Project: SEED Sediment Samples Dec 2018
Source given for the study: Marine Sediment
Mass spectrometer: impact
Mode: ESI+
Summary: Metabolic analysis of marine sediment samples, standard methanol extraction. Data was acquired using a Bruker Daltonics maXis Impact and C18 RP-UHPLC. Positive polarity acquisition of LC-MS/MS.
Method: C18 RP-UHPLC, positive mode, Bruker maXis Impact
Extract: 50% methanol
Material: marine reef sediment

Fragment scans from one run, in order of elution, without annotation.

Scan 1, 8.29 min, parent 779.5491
over 33%: 779.5491
up to 8%: 200.9516; 301.2132

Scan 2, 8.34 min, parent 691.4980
over 33%: 691.4969
up to 8%: 216.9244; 226.9524

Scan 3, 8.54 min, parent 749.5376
over 33%: 749.5400
8 to 33%: 226.9521
up to 8%: 158.9638; 216.9269; 218.9193; 227.9506; 410.8550

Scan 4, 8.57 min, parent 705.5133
over 33%: 705.5130
8 to 33%: 226.9513
up to 8%: 90.9757; 140.0667; 158.9641; 252.8789; 362.9235; 644.0087; 651.4102

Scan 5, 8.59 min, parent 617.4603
over 33%: 617.4603
8 to 33%: 540.0065
up to 8%: 90.9775; 200.9507; 216.9218; 226.9514; 289.9467; 311.9485; 329.9609; 331.9554; 333.9478; 393.9647; 413.9775; 414.9595; 415.9679; 416.9565; 455.9841; 457.9853; 475.9961; 477.9883; 558.0152

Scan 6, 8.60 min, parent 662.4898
over 33%: 662.4904
8 to 33%: 158.9653; 200.9517; 216.9220

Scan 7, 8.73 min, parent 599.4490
over 33%: 599.4495
8 to 33%: 200.9517
up to 8%: 128.9504; 190.9250; 192.9187; 216.9276; 226.9527; 311.2977; 312.3271; 336.9261; 596.6039; 597.4363; 597.6102

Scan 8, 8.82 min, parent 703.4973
over 33%: 703.4982
8 to 33%: 226.9522
up to 8%: 90.9770; 158.9654; 216.9234; 294.8699; 362.9266; 430.9102; 700.4688

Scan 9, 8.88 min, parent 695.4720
over 33%: 695.4713
8 to 33%: 158.9622; 216.9224; 226.9532; 664.9316
up to 8%: 80.9491; 90.9753; 200.9506; 218.9202; 352.9016; 664.4348; 693.4489

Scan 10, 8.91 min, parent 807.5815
over 33%: 807.5821
up to 8%: 158.9623; 200.9513; 226.9516

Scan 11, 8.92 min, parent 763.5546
over 33%: 763.5549
up to 8%: 90.9762; 158.9631; 216.9235; 226.9532; 352.8969

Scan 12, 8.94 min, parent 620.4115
over 33%: 477.9909; 540.0064; 558.0190; 620.4061
8 to 33%: 289.9405; 331.9539; 351.9594; 393.9698; 413.9787; 415.9726; 455.9892; 475.9939; 541.0103
up to 8%: 125.9900; 226.9533; 245.9362; 247.9326; 248.9798; 267.9435; 269.9359; 287.9438; 290.9279; 291.9381; 311.9471; 329.9572; 332.9518; 353.9597; 371.9654; 373.9661; 391.9780; 394.9587; 395.9656; 411.9786; 457.9874; 478.9898; 520.0068

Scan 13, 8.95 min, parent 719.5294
over 33%: 719.5295
up to 8%: 158.9635; 174.9525; 200.9532; 226.9532; 252.8760; 310.9329; 336.9297; 378.8213; 378.9119

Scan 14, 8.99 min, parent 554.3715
over 33%: 554.3734
8 to 33%: 216.9231; 226.9529; 551.6281
up to 8%: 80.9469; 90.9764; 158.9630; 218.9217; 552.6383

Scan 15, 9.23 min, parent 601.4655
over 33%: 601.4648
8 to 33%: 200.9530
up to 8%: 90.9761; 128.9518; 158.9630; 226.9530; 284.8160; 326.9000; 336.9283

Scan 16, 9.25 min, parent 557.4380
over 33%: 557.4393
8 to 33%: 158.9628
up to 8%: 90.9760; 184.8896; 216.9231; 218.9159; 226.9510

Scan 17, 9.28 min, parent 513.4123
over 33%: 256.2649; 283.2656; 513.4126
8 to 33%: 102.0938; 128.9523; 184.8871; 242.8499; 252.8762; 257.2650; 284.2659
up to 8%: 274.2756; 311.2934

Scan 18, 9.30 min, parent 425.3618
over 33%: 425.3631
8 to 33%: 184.8878
up to 8%: 82.9460; 90.9749

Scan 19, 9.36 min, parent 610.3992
over 33%: 200.9516; 610.3977
8 to 33%: 226.9501; 336.9277
up to 8%: 64.9773; 80.9491; 90.9768; 158.9635; 216.9242; 283.2715

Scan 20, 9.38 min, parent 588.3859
over 33%: 588.3845
up to 8%: 158.9628; 184.8888; 200.9527; 216.9226; 227.1999; 248.8858; 252.8765; 318.8693; 320.8655; 388.8457

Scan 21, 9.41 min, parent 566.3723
over 33%: 566.3706
8 to 33%: 158.9646; 226.9509
up to 8%: 90.9769; 184.8834; 226.8750; 227.2003; 242.8460; 252.8717; 282.2864; 294.8633; 310.3086; 346.7894; 563.3660

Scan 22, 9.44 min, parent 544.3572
over 33%: 544.3581
8 to 33%: 200.9538
up to 8%: 64.9777; 80.9467; 90.9766; 158.9634; 184.8906; 201.9561; 216.9243; 226.8759; 226.9502; 252.8756; 294.8668; 320.8627; 444.2623

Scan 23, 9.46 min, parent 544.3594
over 33%: 544.3587
8 to 33%: 90.9761; 184.8910; 200.9511; 216.9269; 252.8745
up to 8%: 80.9480; 140.0697; 158.9656; 226.8758; 226.9505; 312.2968

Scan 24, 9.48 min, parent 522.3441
over 33%: 522.3438
8 to 33%: 184.8893; 252.8775
up to 8%: 158.9640; 200.9540; 216.9217; 250.8794; 320.8623

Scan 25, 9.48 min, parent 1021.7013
over 33%: 1021.7014
up to 8%: 158.9644; 200.9548; 226.9530; 227.2009; 362.9269; 378.9206; 410.8695; 514.8875; 614.8324

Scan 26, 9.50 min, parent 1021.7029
over 33%: 1021.7003
8 to 33%: 226.9528
up to 8%: 90.9766; 158.9648; 200.9503; 216.9234; 218.9230; 336.9247; 352.8960; 362.9349; 388.8546; 410.8582; 420.8809; 430.9153; 514.8874; 582.8834; 614.8084

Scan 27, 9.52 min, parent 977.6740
over 33%: 977.6749
up to 8%: 158.9639; 226.9516; 227.2018; 362.9211

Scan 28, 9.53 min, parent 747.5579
over 33%: 200.9516; 747.5601
8 to 33%: 216.9217; 226.9504; 336.9273
up to 8%: 90.9767; 158.9621; 201.9568; 218.9187; 284.9099; 352.8972; 404.9118; 410.8517; 472.9004; 744.5446

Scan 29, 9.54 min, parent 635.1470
over 33%: 226.9508; 635.1456
8 to 33%: 158.9647; 200.9528; 226.8766; 294.8673
up to 8%: 64.9785; 90.9763; 184.8891; 216.9249; 242.8489; 283.2618; 311.2932; 312.2917; 362.8512; 633.1456; 633.4587

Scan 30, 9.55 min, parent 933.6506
over 33%: 933.6495
up to 8%: 226.9509

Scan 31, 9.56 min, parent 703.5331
over 33%: 226.9517; 703.5331
8 to 33%: 158.9644; 200.9530; 362.9239
up to 8%: 90.9766; 184.8862; 216.9238; 227.9517; 228.9567; 242.8474; 294.8634; 294.9411; 310.8417; 362.8477; 430.8409; 430.9139; 700.5090

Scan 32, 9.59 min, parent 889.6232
over 33%: 889.6226

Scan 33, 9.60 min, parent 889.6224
over 33%: 889.6219
up to 8%: 226.9503

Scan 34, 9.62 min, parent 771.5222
over 33%: 226.9506
8 to 33%: 158.9646; 200.9508; 362.9233; 430.9125; 771.5233
up to 8%: 90.9754; 174.9497; 216.9233; 218.9182; 294.8661; 294.9353; 336.9299; 362.8501; 410.8466; 430.8396; 498.8946; 601.4891; 769.5351

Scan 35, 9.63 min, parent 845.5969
over 33%: 845.5969

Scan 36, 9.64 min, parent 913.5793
over 33%: 845.5958; 846.5977
8 to 33%: 200.9522; 226.9516; 847.6044
up to 8%: 90.9730; 158.9628; 216.9261; 218.9180; 310.9286; 336.9276; 368.9372; 378.9184; 404.9160; 410.8586; 436.8780; 446.9063; 472.9072; 504.8616; 514.7920; 514.8821; 640.8464; 848.6088; 909.6561; 910.6668

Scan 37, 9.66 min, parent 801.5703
over 33%: 801.5704
up to 8%: 226.9516

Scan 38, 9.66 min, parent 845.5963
over 33%: 845.5970
up to 8%: 158.9624; 200.9524; 216.9220; 226.9510; 242.9427; 310.9292; 336.9244; 378.9156; 404.9153; 436.8774; 446.9013; 504.8579; 514.8871; 843.5989

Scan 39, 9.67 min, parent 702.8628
over 33%: 226.9517
8 to 33%: 158.9647; 200.9521; 362.9280
up to 8%: 90.9749; 216.9228; 226.8864; 227.9559; 294.8605; 294.9433; 362.8508; 430.9081

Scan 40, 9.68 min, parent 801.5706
over 33%: 801.5710
